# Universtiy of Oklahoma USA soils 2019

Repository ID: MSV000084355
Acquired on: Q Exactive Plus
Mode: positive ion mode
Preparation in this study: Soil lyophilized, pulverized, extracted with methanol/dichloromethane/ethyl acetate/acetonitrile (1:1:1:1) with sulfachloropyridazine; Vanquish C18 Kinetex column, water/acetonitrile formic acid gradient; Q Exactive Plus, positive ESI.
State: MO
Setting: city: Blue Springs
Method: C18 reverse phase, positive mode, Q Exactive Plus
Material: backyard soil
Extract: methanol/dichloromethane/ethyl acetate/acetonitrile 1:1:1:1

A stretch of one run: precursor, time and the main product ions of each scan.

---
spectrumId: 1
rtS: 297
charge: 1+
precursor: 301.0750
data:
  301.075: 100
  236.922: 33
  254.936: 10
  180.931: 8
  208.927: 7
  84.960: 7
  88.953: 5

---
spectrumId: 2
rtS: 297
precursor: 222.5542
data:
  176.980: 100
  199.996: 84
  56.965: 14
  194.991: 13
  181.986: 9
  158.970: 6
  97.992: 5
  174.985: 5

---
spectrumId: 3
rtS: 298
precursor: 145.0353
data:
  122.019: 100
  145.035: 13
  97.008: 11
  78.998: 7
  121.966: 5
  60.987: 4
  104.009: 4

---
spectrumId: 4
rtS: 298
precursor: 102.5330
data:
  56.965: 100
  79.018: 46
  88.024: 22
  70.013: 10

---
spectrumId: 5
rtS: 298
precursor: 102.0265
data:
  56.965: 100
  79.018: 51
  88.024: 23
  70.013: 14

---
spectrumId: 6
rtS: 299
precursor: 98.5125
data:
  56.965: 100

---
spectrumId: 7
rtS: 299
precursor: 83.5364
data:
  56.050: 100
  72.870: 21
  68.622: 19
  64.236: 18
  70.524: 18

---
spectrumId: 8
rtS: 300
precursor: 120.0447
data:
  102.092: 100
  120.044: 10
  92.050: 7

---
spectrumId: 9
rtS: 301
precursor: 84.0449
data:
  84.045: 100
  56.050: 21

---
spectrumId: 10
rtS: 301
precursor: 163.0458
data:
  140.030: 100
  163.046: 55
  139.982: 19
  116.966: 9
  80.946: 7
  138.034: 7
  122.019: 7
  105.034: 4

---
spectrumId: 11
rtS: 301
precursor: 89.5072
data:
  72.081: 100
  61.029: 24
  72.045: 12

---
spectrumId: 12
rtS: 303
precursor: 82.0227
data:
  56.965: 100
  70.429: 17
  67.511: 10
  76.516: 6

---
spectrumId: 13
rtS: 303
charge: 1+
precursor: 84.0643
data:
  56.050: 100
  57.071: 5

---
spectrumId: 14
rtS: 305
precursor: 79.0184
data:
  79.022: 100
  63.998: 48
  61.011: 21
  72.397: 6
  74.912: 5
  60.878: 5
  50.962: 5

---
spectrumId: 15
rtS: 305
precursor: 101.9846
data:
  56.965: 100
  79.018: 45
  88.024: 23
  70.013: 9

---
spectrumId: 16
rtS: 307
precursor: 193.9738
data:
  135.044: 100
  58.066: 28
  107.049: 18

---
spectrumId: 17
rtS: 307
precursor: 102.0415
data:
  56.966: 100
  79.018: 46
  88.024: 23
  70.013: 13

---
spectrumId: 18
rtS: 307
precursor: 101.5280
data:
  56.965: 100
  79.018: 48
  88.024: 17
  70.013: 16

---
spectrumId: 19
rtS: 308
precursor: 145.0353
data:
  122.019: 100
  145.035: 15
  97.008: 12
  78.998: 6
  121.966: 6
  60.987: 4

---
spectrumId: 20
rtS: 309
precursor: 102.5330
data:
  56.966: 100
  79.018: 40
  88.024: 17
  70.013: 13

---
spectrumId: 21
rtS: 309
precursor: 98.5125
data:
  56.966: 100

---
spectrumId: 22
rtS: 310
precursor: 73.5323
data:
  56.050: 100
  57.034: 64
  71.333: 31

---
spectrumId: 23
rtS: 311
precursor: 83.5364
data:
  70.753: 100
  56.050: 38
  58.497: 21
  56.056: 20
  54.810: 18
  59.841: 17
  58.494: 17

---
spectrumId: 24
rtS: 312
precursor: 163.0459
data:
  140.030: 100
  163.046: 49
  139.982: 18
  116.966: 11
  138.034: 8
  80.945: 6
  122.019: 5
  105.034: 5
  84.960: 5
  56.965: 4

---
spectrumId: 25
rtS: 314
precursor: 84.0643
data:
  56.050: 100
  80.915: 4

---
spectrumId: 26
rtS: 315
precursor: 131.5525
data:
  122.019: 100
  99.004: 52
  86.097: 37
  97.008: 12
  78.998: 6
  80.993: 4

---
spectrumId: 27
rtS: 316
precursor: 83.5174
data:
  56.050: 100
  77.991: 22

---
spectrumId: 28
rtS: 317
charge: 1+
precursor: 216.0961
data:
  57.071: 100
  56.965: 12
  157.026: 9
  165.049: 9
  106.133: 6
  151.095: 6

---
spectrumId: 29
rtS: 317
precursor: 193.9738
data:
  135.044: 100
  58.066: 23
  107.049: 17

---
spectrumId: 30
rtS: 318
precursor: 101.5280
data:
  56.965: 100
  79.018: 49
  88.024: 17
  70.013: 15

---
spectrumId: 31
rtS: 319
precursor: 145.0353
data:
  122.019: 100
  145.035: 15
  97.008: 12
  78.998: 7
  121.966: 6

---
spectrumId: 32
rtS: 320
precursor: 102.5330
data:
  56.965: 100
  79.018: 36
  88.024: 16
  70.013: 10

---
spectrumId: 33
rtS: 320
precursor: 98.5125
data:
  56.965: 100

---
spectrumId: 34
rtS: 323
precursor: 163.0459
data:
  140.030: 100
  163.046: 59
  139.982: 21
  116.966: 11
  122.019: 8
  138.034: 8
  105.034: 7
  80.946: 6
  84.960: 4

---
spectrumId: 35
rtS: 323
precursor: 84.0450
data:
  84.045: 100
  56.050: 20

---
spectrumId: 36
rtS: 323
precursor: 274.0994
data:
  88.076: 100
  70.066: 88
  158.927: 80
  84.960: 74
  56.966: 64
  232.927: 61
  176.939: 53
  116.002: 51
  97.992: 48
  123.146: 46
  206.075: 44
  170.087: 40

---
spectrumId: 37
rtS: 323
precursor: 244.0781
data:
  62.061: 100
  57.071: 94
  71.086: 57
  85.102: 25

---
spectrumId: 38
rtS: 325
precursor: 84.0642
data:
  56.050: 100

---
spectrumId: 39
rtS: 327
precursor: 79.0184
data:
  79.022: 100
  63.998: 57
  61.011: 14
  71.794: 6
  55.545: 6
  64.461: 6
  58.616: 6
  62.829: 5

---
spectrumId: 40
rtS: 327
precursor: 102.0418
data:
  56.965: 100
  79.018: 49
  88.024: 23
  70.013: 12

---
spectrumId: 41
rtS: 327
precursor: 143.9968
data:
  84.960: 100
  102.971: 19
  98.060: 10
  71.057: 8
  125.986: 4

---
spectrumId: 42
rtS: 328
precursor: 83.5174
data:
  56.050: 100
  63.893: 50
  64.996: 49
  52.946: 48

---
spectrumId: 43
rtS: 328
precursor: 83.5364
data:
  56.050: 100
  60.931: 26
  52.421: 21
  59.591: 20
  52.529: 20

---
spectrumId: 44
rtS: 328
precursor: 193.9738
data:
  135.044: 100
  58.066: 26
  107.049: 19

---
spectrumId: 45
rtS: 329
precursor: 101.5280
data:
  56.965: 100
  79.018: 46
  88.023: 17
  70.013: 13

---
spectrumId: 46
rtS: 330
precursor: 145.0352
data:
  122.019: 100
  145.035: 16
  97.008: 11
  121.966: 8
  78.997: 7
  60.987: 4

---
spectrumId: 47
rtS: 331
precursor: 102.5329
data:
  56.965: 100
  79.018: 35
  88.024: 20
  70.013: 11

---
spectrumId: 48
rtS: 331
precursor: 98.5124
data:
  56.965: 100

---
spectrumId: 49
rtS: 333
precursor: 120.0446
data:
  102.092: 100
  120.045: 13
  91.024: 6

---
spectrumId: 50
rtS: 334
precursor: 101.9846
data:
  56.965: 100
  79.018: 47
  88.024: 22
  70.013: 11

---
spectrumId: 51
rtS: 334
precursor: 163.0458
data:
  140.030: 100
  163.046: 55
  139.982: 18
  105.034: 8
  116.966: 8
  80.945: 7
  138.034: 7
  122.019: 6
  84.960: 5

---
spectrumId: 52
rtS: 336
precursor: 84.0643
data:
  56.050: 100
  74.893: 4

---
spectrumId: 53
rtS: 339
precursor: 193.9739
data:
  135.044: 100
  58.066: 27
  107.049: 18

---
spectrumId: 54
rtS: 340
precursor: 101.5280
data:
  56.965: 100
  79.018: 46
  88.024: 15
  70.013: 14

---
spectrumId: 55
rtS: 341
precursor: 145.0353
data:
  122.019: 100
  145.035: 21
  97.008: 15
  121.966: 9
  78.998: 6
  104.009: 4

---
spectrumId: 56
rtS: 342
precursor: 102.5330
data:
  56.966: 100
  79.018: 36
  88.023: 18
  70.013: 10

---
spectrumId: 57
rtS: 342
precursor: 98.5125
data:
  56.965: 100

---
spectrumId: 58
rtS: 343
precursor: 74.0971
data:
  74.097: 100
  56.050: 20
  57.034: 9

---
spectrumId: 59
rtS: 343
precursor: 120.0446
data:
  102.092: 100
  92.049: 10
  103.055: 9
  120.045: 8
  58.066: 8

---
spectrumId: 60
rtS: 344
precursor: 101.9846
data:
  56.965: 100
  79.018: 48
  88.024: 26
  70.013: 14

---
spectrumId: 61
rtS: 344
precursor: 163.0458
data:
  140.030: 100
  163.046: 53
  139.982: 20
  138.034: 9
  116.966: 9
  105.034: 9
  84.960: 6
  122.019: 6
  80.946: 5

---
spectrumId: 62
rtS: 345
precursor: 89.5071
data:
  72.081: 100
  61.029: 14
  70.065: 6
  72.045: 6

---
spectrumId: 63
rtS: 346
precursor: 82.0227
data:
  56.965: 100
  71.070: 19
  76.978: 6
  70.971: 5

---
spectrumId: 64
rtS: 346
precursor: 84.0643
data:
  56.050: 100
  69.058: 5
  50.061: 4
  74.903: 4

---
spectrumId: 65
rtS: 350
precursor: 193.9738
data:
  135.044: 100
  58.066: 28
  107.049: 20

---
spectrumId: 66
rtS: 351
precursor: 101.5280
data:
  56.965: 100
  79.018: 48
  88.024: 18
  70.013: 14

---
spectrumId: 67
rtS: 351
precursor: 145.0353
data:
  122.019: 100
  145.035: 20
  97.008: 13
  121.966: 11
  78.997: 6

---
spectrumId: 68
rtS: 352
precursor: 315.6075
data:
  149.060: 100
  105.034: 56
  150.063: 6
  106.087: 4
  57.071: 4
  88.076: 4

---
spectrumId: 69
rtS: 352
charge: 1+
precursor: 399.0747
data:
  399.074: 100
  197.012: 77
  105.034: 64
  149.060: 62
  56.966: 23
  215.023: 22
  371.079: 21
  267.054: 15
  179.001: 14
  220.028: 10
  84.960: 8
  95.049: 5

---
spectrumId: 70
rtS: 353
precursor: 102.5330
data:
  56.965: 100
  79.018: 34
  88.024: 16
  70.013: 10

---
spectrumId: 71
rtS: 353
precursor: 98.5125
data:
  56.965: 100

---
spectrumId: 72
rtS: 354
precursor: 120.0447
data:
  102.092: 100
  92.050: 8
  59.073: 6
  120.045: 6

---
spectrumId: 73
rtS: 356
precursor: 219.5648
data:
  105.034: 100
  197.012: 26
  56.966: 15
  95.050: 12
  106.037: 8
  215.022: 5
  179.001: 5
  53.039: 5
  163.028: 4

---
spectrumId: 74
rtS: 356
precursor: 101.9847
data:
  56.965: 100
  79.018: 50
  88.024: 22
  70.013: 13
